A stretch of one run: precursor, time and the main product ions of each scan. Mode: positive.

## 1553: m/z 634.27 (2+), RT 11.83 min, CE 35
mz|Height
472.26|999
536.16|688
357.92|448
487.76|412
310.56|283
388.18|151

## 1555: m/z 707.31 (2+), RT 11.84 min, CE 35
mz|Height
542.58|999
405.20|854
689.18|740
364.98|685
689.91|519
609.13|228

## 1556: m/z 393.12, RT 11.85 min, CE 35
mz|Height
146.96|999
130.01|58
335.44|45
156.16|41
351.71|40
295.03|31

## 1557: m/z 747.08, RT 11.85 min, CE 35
mz|Height
499.79|999
700.73|509
600.98|462
703.47|445
499.02|398
648.77|167
654.90|135

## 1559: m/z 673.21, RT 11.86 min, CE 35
mz|Height
527.09|999
366.82|487
221.66|352
585.74|204
575.12|182
337.16|138
410.85|138
508.32|122

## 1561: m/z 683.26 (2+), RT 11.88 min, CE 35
mz|Height
537.11|999
399.03|607
554.23|597
629.51|522
437.04|480
484.16|414
579.14|359
537.73|199

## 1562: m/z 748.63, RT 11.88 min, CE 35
mz|Height
613.00|999
502.25|866
649.77|797
396.11|416
685.24|414
489.90|359

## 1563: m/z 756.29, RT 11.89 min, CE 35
mz|Height
658.10|999
565.97|608
576.08|499
479.97|298
640.25|199

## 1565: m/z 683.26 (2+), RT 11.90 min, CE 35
mz|Height
584.92|999
586.08|440
481.18|378
550.32|236
667.50|133

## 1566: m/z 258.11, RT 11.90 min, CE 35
mz|Height
103.95|999

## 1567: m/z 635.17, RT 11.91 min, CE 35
mz|Height
537.25|999
295.99|375
389.07|280
336.86|253
519.20|210
405.06|147
452.27|131
387.83|94

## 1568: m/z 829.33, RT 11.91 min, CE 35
mz|Height
625.50|999

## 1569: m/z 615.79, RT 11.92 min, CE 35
mz|Height
468.95|999
517.92|339
335.31|317
441.19|276
561.60|186
309.38|185
296.08|184
517.10|164
316.97|149
478.84|149
537.24|128
597.23|119
363.34|82
282.47|71
308.49|68
333.45|63
482.41|36
451.23|33
225.64|28

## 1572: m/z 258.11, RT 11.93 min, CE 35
mz|Height
103.90|999

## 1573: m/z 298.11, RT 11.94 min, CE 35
mz|Height
104.00|999
238.94|774
280.17|339
146.94|233
135.88|222
253.73|222
208.10|216
281.10|116
227.06|114
163.01|101
282.12|94
254.42|51
278.21|51
124.02|41
178.28|41
145.15|39
262.17|24
210.94|23
104.94|21

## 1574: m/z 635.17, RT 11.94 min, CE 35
mz|Height
537.25|999
618.24|946
616.80|928
562.66|889
454.95|724
323.22|561
488.99|469
353.41|402
367.19|319
388.98|316
531.46|206

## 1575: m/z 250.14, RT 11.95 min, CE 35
mz|Height
222.14|999
232.06|593
221.03|380
189.92|335
207.86|284
161.85|181
80.82|176
232.69|174
224.10|167
162.91|162
206.14|148
96.67|132
160.11|105
203.98|85
192.15|80
188.08|63
223.34|56
105.72|50
135.89|45

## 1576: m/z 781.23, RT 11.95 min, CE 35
mz|Height
634.14|999
626.57|735

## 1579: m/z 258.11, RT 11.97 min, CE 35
mz|Height
103.91|999

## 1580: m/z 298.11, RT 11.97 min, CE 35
mz|Height
146.88|999
103.90|392
238.90|271
207.84|142
280.03|117
129.90|85
282.07|56
199.02|34
135.89|27

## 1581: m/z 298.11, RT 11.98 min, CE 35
mz|Height
212.03|999
161.89|408
147.91|154
281.02|70
144.89|49
115.90|39
151.98|34
160.01|27

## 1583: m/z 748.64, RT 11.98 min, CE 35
mz|Height
602.03|999
650.00|835
595.97|500
596.83|320
646.27|286
600.25|285
624.88|260
634.29|224
486.43|214
650.76|211
450.37|211
438.91|199
603.00|150

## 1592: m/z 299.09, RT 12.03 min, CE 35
mz|Height
147.92|999
212.00|416
151.97|367
161.92|170
129.96|50
144.95|23

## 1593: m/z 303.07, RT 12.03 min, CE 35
mz|Height
151.84|999
87.81|35

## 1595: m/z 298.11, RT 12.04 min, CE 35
mz|Height
239.04|999
103.93|979
207.93|340
136.13|231
289.04|124
211.94|87
147.10|76
270.00|66
252.96|54
105.02|50
282.20|43
199.22|40
96.97|39
163.02|36
233.57|27
239.78|27
189.93|26
106.01|25
192.10|24

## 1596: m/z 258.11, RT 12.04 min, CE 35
mz|Height
104.90|999
103.95|642

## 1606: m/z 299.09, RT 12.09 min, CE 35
mz|Height
147.94|999
211.94|605
151.92|339
161.91|261
129.98|58
144.92|39
115.92|28
159.96|24

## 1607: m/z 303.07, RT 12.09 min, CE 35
mz|Height
151.85|999
87.88|42

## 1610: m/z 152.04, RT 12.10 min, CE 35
mz|Height
87.81|999

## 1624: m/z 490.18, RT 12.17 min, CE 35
mz|Height
147.96|999
296.34|110
240.29|52
237.97|49
268.19|48
342.96|27

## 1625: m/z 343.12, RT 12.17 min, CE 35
mz|Height
324.91|999
162.87|32
288.87|29

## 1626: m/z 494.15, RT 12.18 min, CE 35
mz|Height
151.83|999
476.07|100
298.48|50
242.37|50
270.16|45
324.89|38
342.73|22
241.01|21

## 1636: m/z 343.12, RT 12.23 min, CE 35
mz|Height
324.90|999
288.89|54
163.01|27
325.88|24

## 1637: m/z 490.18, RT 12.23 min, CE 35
mz|Height
147.98|999
296.47|312
361.19|165
335.51|122
378.39|107
240.20|104
379.02|85
294.37|65
288.66|59
426.43|55
342.86|47
354.15|46
183.29|44
282.11|38
430.78|37
184.35|34
268.22|32
264.09|31
162.66|23

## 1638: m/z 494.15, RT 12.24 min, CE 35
mz|Height
151.96|999
242.30|174
298.36|142
475.96|117
270.39|107
373.77|106
325.04|92
313.60|91
269.75|84
243.30|79
297.47|67
296.45|46
314.30|37
331.94|32

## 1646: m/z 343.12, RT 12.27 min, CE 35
mz|Height
324.94|999
325.98|284
307.35|145
289.88|109
289.20|61
272.07|52
162.76|48
253.19|45
128.03|33
315.40|32
299.38|31
297.96|31
247.80|29
180.06|27
102.97|24
222.80|24
243.01|24
145.93|21
241.78|21
271.09|21

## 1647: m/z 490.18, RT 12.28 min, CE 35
mz|Height
147.94|999
296.18|42
310.07|41
240.29|32

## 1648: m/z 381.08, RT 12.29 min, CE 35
mz|Height
218.97|999
290.64|741
200.87|530
289.74|186
206.22|75
229.13|57
210.01|55
234.95|38
129.96|38
212.27|28

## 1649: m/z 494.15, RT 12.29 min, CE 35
mz|Height
151.87|999
314.01|165
475.82|68
270.34|44
331.47|43
298.41|40
242.56|31
297.74|22

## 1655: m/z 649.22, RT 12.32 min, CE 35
mz|Height
324.92|999
289.00|174
486.75|160
270.95|86
288.39|55
253.06|42
222.98|33
306.84|26
258.85|25
420.55|21

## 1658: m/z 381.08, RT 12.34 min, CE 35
mz|Height
219.07|999
200.96|510
290.82|130
323.35|90
299.09|80
277.35|67
212.14|65
363.09|51
328.05|31
345.26|29
185.15|26
308.60|21

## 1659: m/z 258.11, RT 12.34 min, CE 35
mz|Height
103.92|999

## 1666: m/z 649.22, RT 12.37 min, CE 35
mz|Height
325.01|999
288.76|296
486.53|126
241.08|114
223.09|78
324.24|70
271.04|63
252.86|44
258.97|38

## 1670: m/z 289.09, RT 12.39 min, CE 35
mz|Height
271.05|999
253.03|350
126.84|294
144.87|150
243.05|144
223.10|94
177.08|87
211.09|77
153.01|69
259.12|64
110.90|61
164.39|58
96.76|57
165.10|56
99.00|52
181.04|51
199.06|51
116.98|49
134.95|44
136.94|39
187.17|37
222.50|37
193.14|36
228.97|35
280.17|33
201.28|31
182.95|29
171.01|28

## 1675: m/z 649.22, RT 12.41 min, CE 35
mz|Height
324.92|999
288.89|302
270.92|118
223.13|62
252.96|55
486.59|45
241.04|42
306.91|23
258.25|22

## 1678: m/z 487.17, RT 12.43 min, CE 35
mz|Height
325.00|999
162.85|151
367.15|149
323.93|95
389.77|95
469.35|90
337.26|87
432.57|82
244.31|74
433.19|58
408.89|54
179.16|54
371.22|53
180.12|46
359.39|45
223.05|41

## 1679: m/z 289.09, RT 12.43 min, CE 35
mz|Height
270.95|999
253.01|430
126.85|243
211.00|143
144.97|128
225.03|125
222.96|125
213.01|117
243.06|110
234.88|94
194.92|85
199.08|71
188.86|70
207.04|69
259.07|62
146.98|61
164.87|60
180.76|58
96.58|57
216.98|55
168.92|46
152.91|45
193.04|44
261.11|42
162.75|42
98.93|39
84.75|39
229.11|38

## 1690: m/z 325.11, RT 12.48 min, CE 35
mz|Height
290.92|999
273.06|235
290.19|163
260.61|153
288.36|101
289.06|80
270.85|76
309.07|70
255.02|70
164.82|70
144.87|53
162.83|48
126.90|43
128.96|39
249.18|38
258.52|35
224.95|31
146.81|26
259.44|23
252.90|22

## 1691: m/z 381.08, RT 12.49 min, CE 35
mz|Height
218.99|999
200.88|256
291.10|171
363.07|82
343.94|36
209.06|23
213.22|21
219.74|21

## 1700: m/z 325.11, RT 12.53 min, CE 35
mz|Height
290.94|999
290.28|263
273.07|260
288.79|187
271.14|95
260.85|91
164.89|89
309.13|84
162.85|84
252.91|63
254.97|58
144.91|53
258.90|49
126.92|44
163.87|40
146.87|39
272.47|32
249.08|32
218.85|26
225.07|25
201.07|25
308.53|21

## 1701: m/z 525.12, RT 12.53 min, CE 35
mz|Height
363.03|999

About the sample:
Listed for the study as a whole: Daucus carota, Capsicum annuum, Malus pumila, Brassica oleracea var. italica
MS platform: LTQ-FT (Thermo Fisher Scientific)
Run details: organism: Allium cepa; isolate: KDRI2022_SE62_KP012; tissue: peeled bulb
Project: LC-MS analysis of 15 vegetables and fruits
